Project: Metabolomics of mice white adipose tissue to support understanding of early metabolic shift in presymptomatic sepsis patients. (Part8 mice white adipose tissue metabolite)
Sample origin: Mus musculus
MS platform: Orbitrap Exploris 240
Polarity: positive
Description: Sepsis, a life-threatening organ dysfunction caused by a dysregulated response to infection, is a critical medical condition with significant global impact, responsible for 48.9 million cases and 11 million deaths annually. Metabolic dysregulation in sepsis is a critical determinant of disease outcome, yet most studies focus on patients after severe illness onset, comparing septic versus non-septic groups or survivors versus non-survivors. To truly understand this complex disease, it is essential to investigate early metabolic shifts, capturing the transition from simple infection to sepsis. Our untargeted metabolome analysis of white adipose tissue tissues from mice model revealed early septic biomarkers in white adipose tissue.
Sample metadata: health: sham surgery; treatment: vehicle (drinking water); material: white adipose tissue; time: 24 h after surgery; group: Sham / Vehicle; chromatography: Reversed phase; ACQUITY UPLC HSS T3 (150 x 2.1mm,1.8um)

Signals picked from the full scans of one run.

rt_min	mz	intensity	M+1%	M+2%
12.19	510.400	2.4e5	-	-
12.20	278.245	8.3e5	19	-
12.21	658.510	2.0e5	-	-
12.21	466.374	1.6e5	-	-
12.21	730.531	9.3e4	-	-
12.22	344.316	1.5e5	-	-
12.22	557.349	8.8e4	-	-
12.22	532.710	8.7e4	-	-
12.23	244.191	8.9e4	-	-
12.24	614.484	2.4e5	31	-
12.25	686.505	1.3e5	-	-
12.25	337.272	1.0e5	-	-
12.27	297.279	1.8e5	-	-
12.30	570.458	2.5e5	34	-
12.30	474.415	1.1e5	-	-
12.31	115.039	1.2e5	-	-
12.31	422.348	1.2e5	-	-
12.32	479.371	3.5e5	-	-
12.33	526.431	2.6e5	31	-
12.33	642.479	1.7e5	35	-
12.33	543.842	8.9e4	-	-
12.34	236.072	1.1e5	-	-
12.37	482.405	2.8e5	30	-
12.38	309.240	9.8e4	-	-
12.38	719.703	8.8e4	-	-
12.39	598.452	2.1e5	33	-
12.40	385.379	1.9e5	-	-
12.40	503.887	1.1e5	-	-
12.40	480.374	8.9e4	-	-
12.42	331.284	7.0e5	19	-
12.42	313.274	5.9e5	22	-
12.42	438.379	2.7e5	-	-
12.42	439.379	2.2e5	35	-
12.42	369.240	1.3e5	-	-
12.43	289.274	3.1e5	-	-
12.45	554.429	2.3e5	-	-
12.45	394.353	1.7e5	-	-
12.45	377.326	9.5e4	-	-
12.46	427.303	2.3e5	23	-
12.46	189.112	9.2e4	-	-
